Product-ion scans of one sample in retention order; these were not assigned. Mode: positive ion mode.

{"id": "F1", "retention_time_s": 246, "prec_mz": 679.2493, "mz": [658.9440, 637.5629, 611.2972, 559.2474, 542.0163, 523.0068, 476.0636, 459.0078, 457.3073, 416.9106, 413.0574, 384.9744, 367.1483, 366.1422, 365.1331, 338.1096, 337.1022, 336.9701, 326.8797, 286.0469, 280.9919, 269.0231, 251.1631, 251.0605, 201.1331, 197.0486, 120.0809, 105.0348], "intensity": [19, 19, 17, 20, 16, 17, 21, 16, 17, 19, 16, 18, 51, 184, 999, 39, 459, 19, 16, 16, 16, 20, 17, 16, 21, 24, 19, 21]}

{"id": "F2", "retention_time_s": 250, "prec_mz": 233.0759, "mz": [233.0766, 226.9792, 215.0302, 209.2322, 209.0622, 205.1189, 197.0120, 189.0413, 179.0006, 177.0722, 168.9788, 154.9434, 154.0212, 149.0585, 105.0353], "intensity": [999, 29, 57, 51, 160, 51, 44, 38, 62, 55, 64, 35, 46, 42, 106]}

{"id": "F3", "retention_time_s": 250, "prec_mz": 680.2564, "mz": [650.0247, 644.2650, 624.9377, 593.5074, 576.1104, 528.5164, 486.2496, 484.9197, 429.8640, 429.0748, 368.8245, 367.1478, 366.1382, 365.1370, 365.0273, 339.1178, 338.1009, 337.1048, 337.0565, 307.1544, 250.1514, 238.9610, 235.0387, 216.9139, 180.0303, 147.1151, 129.0461, 83.0181], "intensity": [25, 24, 24, 24, 28, 30, 24, 27, 24, 25, 30, 48, 262, 999, 38, 24, 55, 339, 45, 34, 29, 40, 28, 26, 27, 24, 31, 31]}

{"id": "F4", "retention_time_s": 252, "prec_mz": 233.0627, "mz": [215.0160, 211.9129, 209.0656, 206.9341, 197.0164, 192.0288, 188.9335, 179.0045, 175.0701, 163.0797, 105.0309], "intensity": [999, 202, 510, 202, 319, 276, 202, 276, 202, 266, 457]}

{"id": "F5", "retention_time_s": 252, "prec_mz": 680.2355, "mz": [633.5875, 555.0023, 543.0383, 539.4858, 534.9536, 524.0301, 519.3480, 485.0771, 484.9480, 475.1362, 470.8697, 426.2701, 425.0618, 419.8633, 367.1460, 366.4036, 366.1355, 365.8028, 365.1362, 365.0276, 362.9801, 338.1107, 337.1046, 308.1021, 290.8707, 285.0685, 230.1088, 168.9361], "intensity": [26, 31, 36, 36, 26, 27, 29, 28, 25, 27, 24, 23, 31, 37, 102, 26, 277, 27, 999, 45, 33, 198, 570, 34, 23, 23, 23, 23]}

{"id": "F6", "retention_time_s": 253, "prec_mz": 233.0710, "mz": [231.2823, 217.0799, 216.0042, 204.0161, 203.9342, 200.0594, 197.0121, 190.0992, 186.9362, 185.9717, 179.0000, 167.9503, 163.0569, 160.9891, 154.8863, 133.0910, 106.0353, 105.0319], "intensity": [176, 186, 225, 264, 186, 363, 490, 157, 167, 294, 284, 284, 363, 196, 196, 215, 206, 999]}

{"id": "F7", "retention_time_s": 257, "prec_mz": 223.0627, "mz": [223.0599, 210.9727, 197.0125, 191.0002, 182.9470, 181.0316, 178.9919, 174.9902, 170.9965, 163.1125, 157.9793, 140.9572, 137.0570, 131.0031, 120.9655, 99.0450], "intensity": [999, 339, 247, 202, 238, 174, 211, 156, 183, 156, 156, 147, 266, 211, 211, 211]}

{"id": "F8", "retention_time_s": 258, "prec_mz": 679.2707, "mz": [590.1553, 526.9038, 481.4420, 474.5276, 468.9165, 467.1390, 428.8413, 421.8699, 421.0936, 419.9692, 388.7155, 387.0705, 367.1376, 366.1401, 365.1378, 365.0795, 364.8645, 339.1216, 338.1068, 337.1016, 337.0646, 331.1443, 317.9918, 307.9699, 300.8994, 295.0358, 243.0925, 159.9683], "intensity": [28, 21, 24, 21, 23, 24, 21, 21, 23, 27, 41, 22, 34, 149, 999, 35, 27, 37, 46, 564, 34, 21, 21, 37, 21, 28, 23, 22]}

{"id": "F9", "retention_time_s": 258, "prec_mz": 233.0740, "mz": [233.0775, 220.0686, 218.0597, 215.0189, 211.8962, 210.0639, 209.9503, 199.0627, 197.0191, 162.9997, 152.0597, 105.0298, 105.0012], "intensity": [999, 57, 68, 31, 54, 52, 39, 31, 70, 44, 76, 105, 30]}

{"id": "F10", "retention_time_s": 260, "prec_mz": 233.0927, "mz": [231.0584, 219.0193, 216.0256, 215.0169, 211.9464, 209.0644, 197.0164, 188.9250, 185.0885, 184.0927, 164.9047, 105.0325, 95.0526], "intensity": [380, 300, 230, 857, 194, 999, 212, 221, 398, 309, 212, 221, 274]}

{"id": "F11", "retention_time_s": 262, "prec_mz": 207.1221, "mz": [207.1244, 195.0481, 179.0012, 178.9706, 177.0474, 171.0156, 165.1176, 151.9869, 149.0659, 148.0856, 125.0685, 116.0004, 106.0385, 105.0299], "intensity": [999, 103, 73, 69, 73, 73, 241, 60, 53, 169, 99, 73, 66, 182]}

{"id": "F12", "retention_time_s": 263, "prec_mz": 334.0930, "mz": [334.0977, 332.2873, 326.8132, 315.1917, 314.9913, 314.8736, 306.0445, 292.9007, 291.9598, 274.9775, 248.9218, 241.0187, 215.0229, 197.0094, 177.0067, 169.0985, 162.9888, 160.9202, 154.9414, 153.1409, 151.0599, 150.0629, 149.0593, 141.0895, 137.0953, 132.9279, 105.0328, 105.0070], "intensity": [191, 24, 35, 28, 22, 24, 38, 27, 28, 23, 35, 27, 28, 75, 35, 31, 24, 22, 58, 45, 49, 98, 999, 27, 31, 41, 118, 34]}

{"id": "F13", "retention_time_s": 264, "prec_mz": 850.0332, "mz": [850.0455, 813.6175, 809.0040, 807.9991, 807.9432, 806.0804, 768.4977, 744.9169, 688.9115, 678.8945, 675.9719, 672.9462, 563.9674, 553.9233, 550.3282, 524.7189, 501.7847, 455.1660, 411.8620, 411.8361, 359.9817, 310.0681, 281.1578, 273.0073, 245.9335, 161.9718, 159.0809, 158.9159], "intensity": [369, 72, 261, 999, 107, 88, 101, 76, 79, 101, 95, 82, 76, 76, 88, 76, 76, 139, 88, 98, 85, 85, 76, 72, 126, 85, 139, 79]}

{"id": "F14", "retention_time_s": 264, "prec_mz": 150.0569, "mz": [132.0052, 105.0323], "intensity": [158, 999]}

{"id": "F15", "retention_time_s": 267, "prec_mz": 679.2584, "mz": [676.9705, 620.9171, 611.9279, 556.3418, 535.8340, 534.3815, 515.9592, 480.8198, 430.9828, 428.9915, 367.1384, 366.1367, 365.1365, 365.0866, 365.0178, 341.2154, 339.0765, 338.1064, 337.1069, 337.0355, 332.8913, 286.9180, 205.1265, 204.9346, 154.9445, 133.0638, 115.0347, 97.0603], "intensity": [26, 30, 31, 44, 25, 24, 24, 35, 27, 33, 28, 239, 999, 61, 30, 24, 26, 122, 456, 23, 23, 23, 23, 27, 28, 28, 23, 24]}

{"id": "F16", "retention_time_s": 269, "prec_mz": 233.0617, "mz": [221.9657, 218.0663, 218.0479, 215.0204, 209.0626, 203.9355, 190.1003, 179.0044, 178.0354, 168.9230, 160.9917, 158.9916, 136.9758, 105.0313, 95.0844], "intensity": [435, 387, 516, 516, 419, 371, 564, 483, 322, 322, 548, 741, 580, 999, 516]}

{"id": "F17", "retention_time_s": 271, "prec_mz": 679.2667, "mz": [665.4621, 661.7092, 657.0204, 606.6682, 589.0110, 585.8505, 548.9534, 542.7584, 481.9984, 454.4709, 417.2151, 407.0282, 406.0391, 376.8359, 367.1384, 366.1381, 365.1343, 365.0651, 340.9923, 338.1100, 337.1051, 337.0388, 316.9985, 302.0987, 289.8348, 267.9196, 243.0877, 145.0670], "intensity": [34, 38, 23, 27, 21, 31, 28, 21, 21, 30, 20, 26, 36, 26, 38, 106, 999, 20, 20, 109, 699, 27, 23, 23, 35, 31, 27, 27]}

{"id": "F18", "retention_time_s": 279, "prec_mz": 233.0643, "mz": [229.0751, 228.9690, 220.0711, 215.1240, 215.0211, 209.0569, 172.9511, 169.9165, 154.9421, 131.0840, 111.0792, 105.0328, 105.0028], "intensity": [285, 301, 682, 586, 270, 999, 285, 380, 444, 365, 492, 698, 460]}

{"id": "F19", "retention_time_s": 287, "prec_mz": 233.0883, "mz": [218.0504, 215.0096, 211.9388, 209.0628, 209.0416, 209.0180, 208.8541, 204.9424, 203.9366, 197.0138, 191.0255, 178.9966, 176.0373, 175.0082, 157.0656, 112.9917, 105.0320], "intensity": [999, 461, 845, 922, 640, 820, 615, 820, 410, 487, 487, 487, 845, 718, 615, 666, 615]}

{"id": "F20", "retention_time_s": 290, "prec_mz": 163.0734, "mz": [163.0748, 141.0401, 139.0138, 135.0820, 133.9948, 117.9649, 116.9688, 116.0202, 106.0350, 105.0333, 84.9589], "intensity": [999, 55, 101, 98, 114, 65, 101, 101, 199, 862, 189]}

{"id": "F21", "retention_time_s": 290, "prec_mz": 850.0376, "mz": [809.0024, 807.9982, 761.0326, 696.7150, 676.9661, 675.9848, 568.0045, 563.9647, 530.0247, 487.0422, 459.0268, 452.9273, 433.4119, 429.8276, 421.8674, 337.1036, 324.8626, 295.2117, 294.9771, 256.9658, 238.1088, 227.0736, 226.9636, 226.0071, 222.0141, 155.0068, 129.0668, 95.0077], "intensity": [282, 999, 92, 71, 84, 157, 71, 236, 92, 81, 71, 71, 92, 79, 84, 144, 71, 73, 68, 65, 92, 73, 65, 68, 106, 87, 98, 73]}

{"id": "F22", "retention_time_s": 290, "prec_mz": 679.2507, "mz": [638.9890, 635.0220, 610.9813, 579.9534, 574.4379, 568.8102, 563.8912, 476.9116, 475.1131, 456.9336, 453.9943, 447.0577, 445.9800, 436.5179, 378.3616, 369.2973, 367.1470, 366.1392, 365.1368, 365.0634, 343.1500, 339.1115, 338.1148, 337.1028, 328.8830, 311.8191, 224.9823, 186.9124], "intensity": [29, 27, 47, 25, 35, 27, 33, 27, 25, 24, 30, 38, 39, 41, 32, 33, 62, 198, 999, 33, 30, 39, 125, 403, 29, 37, 28, 24]}

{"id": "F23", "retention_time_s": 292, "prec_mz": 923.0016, "mz": [923.0129, 790.9894, 789.9910, 678.9752, 677.9747, 675.9758, 657.9710, 565.9631, 563.9663, 545.9569, 543.9577, 523.9492, 454.9249, 453.9475, 451.9564, 433.9436, 411.9404, 339.9383, 321.9274, 319.9330, 299.9281, 256.9668, 250.9081, 248.9181, 247.9322, 229.9225, 227.9246, 185.9487], "intensity": [999, 112, 701, 67, 492, 46, 52, 306, 59, 75, 46, 40, 35, 98, 43, 89, 40, 46, 142, 75, 57, 44, 48, 51, 162, 65, 42, 48]}

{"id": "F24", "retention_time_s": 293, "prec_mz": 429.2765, "mz": [429.2804, 409.0787, 405.9947, 405.0154, 401.1793, 399.0825, 389.0527, 387.2176, 374.0717, 373.1248, 366.4411, 345.1195, 344.9034, 328.7899, 325.2481, 306.0722, 297.1399, 276.9104, 265.0306, 255.9861, 216.0355, 164.0773, 152.9304, 146.9434, 136.9312, 134.0539, 133.0629, 102.0744], "intensity": [999, 90, 97, 148, 64, 80, 70, 114, 64, 121, 80, 87, 60, 64, 111, 67, 255, 94, 97, 67, 111, 84, 87, 90, 70, 101, 60, 77]}

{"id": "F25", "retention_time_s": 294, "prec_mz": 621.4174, "mz": [621.4199, 600.0148, 595.0448, 576.0081, 572.8741, 566.0831, 564.5272, 540.0079, 485.0572, 453.2543, 426.0217, 408.4610, 371.0331, 364.8334, 354.8910, 342.8955, 337.1062, 291.9185, 270.9038, 265.9418, 249.0742, 220.9122, 213.9758, 197.0102, 180.1572, 155.0113, 125.9959, 118.0964], "intensity": [999, 22, 28, 20, 24, 23, 31, 28, 26, 32, 20, 23, 20, 21, 24, 22, 58, 32, 26, 21, 20, 23, 23, 22, 24, 22, 25, 22]}

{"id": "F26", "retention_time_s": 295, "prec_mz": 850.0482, "mz": [850.0436, 809.0281, 807.9991, 785.0007, 780.9329, 759.8275, 756.4139, 675.9785, 670.9012, 619.8787, 592.5937, 586.9623, 582.9869, 567.6626, 552.9394, 543.9666, 523.9606, 439.1622, 428.0266, 368.9785, 355.0644, 338.1017, 337.1123, 332.0201, 290.8313, 231.9840, 147.0823, 139.8557], "intensity": [246, 118, 999, 96, 106, 90, 90, 87, 128, 93, 162, 109, 90, 109, 96, 100, 96, 112, 96, 87, 93, 81, 87, 103, 125, 90, 87, 100]}

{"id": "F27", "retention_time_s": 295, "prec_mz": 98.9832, "mz": [98.9831, 96.0071, 95.9854, 90.9453], "intensity": [999, 78, 101, 48]}

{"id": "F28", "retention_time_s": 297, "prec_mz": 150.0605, "mz": [146.0309, 144.0001, 126.9618, 123.0400, 105.0337, 99.0041, 90.9046, 77.0370], "intensity": [110, 85, 156, 105, 999, 171, 120, 161]}

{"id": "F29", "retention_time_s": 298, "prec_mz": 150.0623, "mz": [150.0591, 126.9370, 118.9884, 105.0343, 77.0363], "intensity": [635, 89, 149, 999, 121]}

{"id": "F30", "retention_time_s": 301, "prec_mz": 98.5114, "mz": [96.0090, 87.0051], "intensity": [999, 463]}

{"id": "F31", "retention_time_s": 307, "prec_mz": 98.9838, "mz": [98.9835, 87.4987, 87.0266], "intensity": [999, 74, 41]}

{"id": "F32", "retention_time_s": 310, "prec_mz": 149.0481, "mz": [106.0357, 105.0334], "intensity": [101, 999]}

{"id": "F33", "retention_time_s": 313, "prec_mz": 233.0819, "mz": [218.0681, 214.9936, 209.0713, 200.0567, 197.0067, 186.9547, 179.0005, 167.9525, 154.9426, 118.9157, 105.0351], "intensity": [228, 206, 250, 206, 402, 293, 315, 304, 195, 195, 999]}

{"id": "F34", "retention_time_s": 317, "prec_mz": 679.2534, "mz": [669.4633, 667.2975, 663.2529, 656.9590, 625.2629, 615.0734, 574.4499, 545.0765, 538.2458, 493.1533, 484.5398, 479.8649, 458.7794, 415.0399, 379.1375, 373.0768, 368.1442, 367.1328, 366.1405, 365.1351, 346.8665, 338.1039, 337.1061, 272.8541, 267.0536, 243.0982, 212.9080, 173.0763], "intensity": [19, 19, 27, 27, 23, 27, 18, 28, 21, 24, 22, 19, 23, 24, 20, 21, 19, 19, 213, 999, 24, 139, 556, 22, 20, 25, 30, 22]}

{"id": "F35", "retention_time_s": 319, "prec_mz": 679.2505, "mz": [677.4532, 622.3467, 594.9567, 571.0126, 567.2775, 556.5711, 539.5660, 538.4541, 376.9512, 367.2808, 367.1393, 366.1368, 366.0268, 365.1356, 364.8726, 360.9465, 339.1170, 338.1052, 337.8653, 337.1024, 303.1220, 262.9230, 237.0400, 236.0285, 209.0144, 204.9198, 172.9875, 149.0555], "intensity": [47, 25, 38, 33, 25, 27, 38, 35, 28, 30, 23, 277, 33, 999, 28, 35, 76, 132, 37, 639, 46, 38, 27, 28, 27, 30, 23, 31]}

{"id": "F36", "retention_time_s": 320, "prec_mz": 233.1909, "mz": [233.1925, 218.0773, 217.1039, 215.0273, 210.9340, 209.0638, 197.0189, 195.0050, 193.1023, 187.1131, 186.0380, 179.0669, 179.0044, 105.0351, 80.0613], "intensity": [983, 650, 460, 476, 301, 999, 444, 587, 444, 365, 333, 412, 349, 856, 317]}

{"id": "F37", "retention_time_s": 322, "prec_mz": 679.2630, "mz": [677.4522, 677.1697, 674.9960, 665.9573, 661.6711, 635.9825, 580.1299, 520.1268, 519.0283, 506.3405, 482.9439, 428.8541, 366.1383, 365.1351, 365.0740, 365.0317, 364.2902, 338.1081, 337.1044, 334.2409, 323.0088, 293.0949, 278.8644, 272.8752, 202.0308, 163.0811, 149.0618, 91.0522], "intensity": [101, 29, 33, 35, 37, 29, 33, 35, 41, 38, 27, 29, 183, 999, 55, 35, 36, 133, 760, 45, 36, 31, 28, 29, 27, 40, 37, 44]}

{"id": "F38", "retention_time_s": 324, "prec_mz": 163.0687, "mz": [148.0844, 143.0503, 133.0176, 119.9699, 116.0750, 105.0345], "intensity": [102, 109, 128, 275, 333, 999]}

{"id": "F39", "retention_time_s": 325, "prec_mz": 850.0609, "mz": [850.0511, 816.6167, 808.9987, 808.9534, 807.9985, 806.9480, 805.0566, 799.0269, 790.9648, 787.0162, 785.8864, 767.0167, 675.9773, 661.0271, 658.7514, 636.6503, 598.7204, 583.9857, 564.9397, 544.0214, 485.0930, 474.1149, 412.0456, 380.9992, 247.9330, 220.8922, 137.0752, 87.0429], "intensity": [166, 89, 110, 92, 999, 83, 71, 68, 92, 68, 71, 77, 113, 68, 74, 83, 74, 68, 71, 107, 74, 65, 71, 74, 136, 89, 89, 83]}

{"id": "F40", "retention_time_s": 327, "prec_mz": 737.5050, "mz": [737.5068, 688.7068, 683.0639, 665.8649, 642.7716, 618.9172, 618.4041, 614.1408, 591.9330, 590.0838, 540.6683, 518.9515, 498.1186, 467.9774, 466.7766, 464.9426, 446.2568, 424.8193, 416.7534, 370.1972, 355.1134, 350.9262, 337.1046, 326.9841, 324.8326, 261.1060, 209.1528, 160.9905], "intensity": [999, 71, 89, 92, 98, 68, 101, 71, 68, 105, 68, 71, 71, 80, 71, 80, 68, 65, 74, 68, 65, 92, 117, 74, 65, 89, 126, 80]}

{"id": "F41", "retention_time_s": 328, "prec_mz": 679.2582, "mz": [677.4368, 677.2271, 647.9648, 643.0128, 602.9011, 581.9846, 559.0506, 508.9724, 498.9068, 490.5185, 452.0454, 441.9323, 412.0044, 366.1392, 365.1378, 343.1274, 340.0970, 339.2419, 338.1064, 337.1532, 337.1047, 337.0303, 325.0113, 250.9138, 142.9501, 136.9297, 127.0188, 106.0372], "intensity": [46, 27, 36, 32, 28, 32, 28, 38, 31, 54, 28, 31, 31, 171, 999, 31, 29, 32, 210, 37, 710, 33, 29, 32, 34, 33, 50, 37]}

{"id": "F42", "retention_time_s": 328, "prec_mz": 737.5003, "mz": [737.5070, 728.1601, 717.9951, 712.9534, 689.0441, 669.9368, 645.6824, 638.7867, 608.6774, 592.7576, 554.4291, 475.0683, 451.0664, 429.8675, 426.8106, 420.7743, 407.0352, 394.9017, 381.8563, 365.1530, 330.8517, 326.9438, 317.1299, 267.0081, 266.8884, 186.9417, 184.0764, 164.9321], "intensity": [999, 63, 55, 60, 52, 63, 65, 73, 70, 50, 50, 65, 65, 52, 70, 47, 83, 52, 125, 117, 68, 70, 52, 50, 70, 65, 60, 50]}

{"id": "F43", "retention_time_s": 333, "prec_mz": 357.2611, "mz": [357.2613, 355.2569, 333.3034, 333.0238, 331.2409, 322.8258, 315.2116, 314.1556, 312.8523, 311.0652, 303.0464, 297.2495, 297.1669, 292.9184, 285.8917, 284.1863, 262.8934, 262.0681, 252.0216, 192.8871, 190.9267, 187.1280, 163.0712, 149.0599, 99.9879], "intensity": [999, 78, 50, 90, 87, 62, 53, 109, 75, 84, 68, 65, 96, 84, 50, 81, 62, 62, 84, 72, 131, 50, 240, 72, 62]}

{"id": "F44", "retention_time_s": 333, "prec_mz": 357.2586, "mz": [357.2616, 355.2842, 338.3332, 324.1459, 314.9066, 312.9598, 308.8801, 307.1491, 283.9520, 261.1784, 259.2121, 235.0810, 228.9828, 212.9022, 198.8906, 163.0738, 105.0319], "intensity": [999, 209, 29, 37, 78, 39, 48, 31, 60, 26, 36, 31, 42, 48, 37, 162, 45]}

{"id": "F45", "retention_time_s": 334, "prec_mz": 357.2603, "mz": [357.2600, 355.2813, 349.8812, 343.8822, 341.9316, 339.2350, 332.3034, 332.0355, 330.0927, 322.8721, 316.9855, 314.9698, 300.8860, 298.8976, 294.8759, 284.9551, 277.9735, 268.9521, 226.9066, 225.1121, 214.9679, 210.8536, 209.0026, 195.1700, 163.0777, 163.0545, 115.9633, 99.9827], "intensity": [999, 235, 29, 32, 35, 32, 27, 35, 39, 68, 32, 32, 38, 38, 30, 33, 29, 46, 27, 36, 33, 25, 48, 26, 127, 45, 27, 27]}

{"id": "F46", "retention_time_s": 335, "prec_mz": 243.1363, "mz": [243.1365, 231.0650, 221.0055, 207.1393, 201.1104, 198.1230, 196.9462, 174.9992, 172.0943, 142.9489, 128.1502, 127.1431], "intensity": [999, 113, 73, 103, 80, 73, 116, 113, 83, 126, 73, 93]}

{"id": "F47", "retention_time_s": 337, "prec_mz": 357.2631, "mz": [357.2591, 355.2789, 355.2354, 353.9203, 350.1358, 340.2706, 337.1034, 335.1915, 280.9828, 277.2357, 248.9368, 227.0565, 209.0313, 192.8825, 179.0033, 163.0759, 112.0753], "intensity": [999, 151, 71, 47, 30, 50, 45, 34, 56, 41, 60, 41, 49, 60, 37, 108, 52]}

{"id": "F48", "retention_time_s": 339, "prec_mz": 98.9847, "mz": [98.9833, 96.0064], "intensity": [999, 111]}

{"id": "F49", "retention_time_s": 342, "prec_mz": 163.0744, "mz": [163.0733, 127.0232, 106.0348, 105.0326], "intensity": [887, 76, 140, 999]}

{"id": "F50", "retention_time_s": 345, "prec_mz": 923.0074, "mz": [923.0084, 808.0024, 790.9959, 789.9908, 677.9751, 657.9623, 566.9734, 565.9626, 545.9570, 543.9645, 454.9430, 453.9518, 451.9572, 433.9399, 341.9334, 339.9381, 321.9303, 319.9326, 299.9290, 256.9695, 250.9105, 248.9158, 247.9312, 245.9377, 232.9145, 229.9199, 175.9881, 166.0318], "intensity": [999, 32, 59, 514, 447, 58, 40, 222, 82, 53, 41, 61, 35, 39, 64, 43, 156, 96, 36, 33, 67, 32, 125, 85, 31, 77, 34, 39]}

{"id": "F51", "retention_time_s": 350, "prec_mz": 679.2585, "mz": [614.4417, 613.1065, 577.0367, 551.6927, 532.5083, 511.1097, 493.7512, 473.0332, 408.8116, 396.2657, 392.8109, 376.9720, 367.1302, 366.1333, 365.7255, 365.1355, 365.0857, 354.7683, 339.1090, 338.1094, 337.1044, 336.4142, 296.8826, 290.8714, 243.1000, 223.0039, 206.9599, 197.0105], "intensity": [33, 38, 33, 33, 35, 37, 37, 47, 42, 33, 37, 45, 78, 193, 35, 999, 92, 65, 72, 83, 918, 48, 50, 33, 75, 38, 38, 35]}

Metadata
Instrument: maXis
Run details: run type: blank
Project: Danone fermentation study
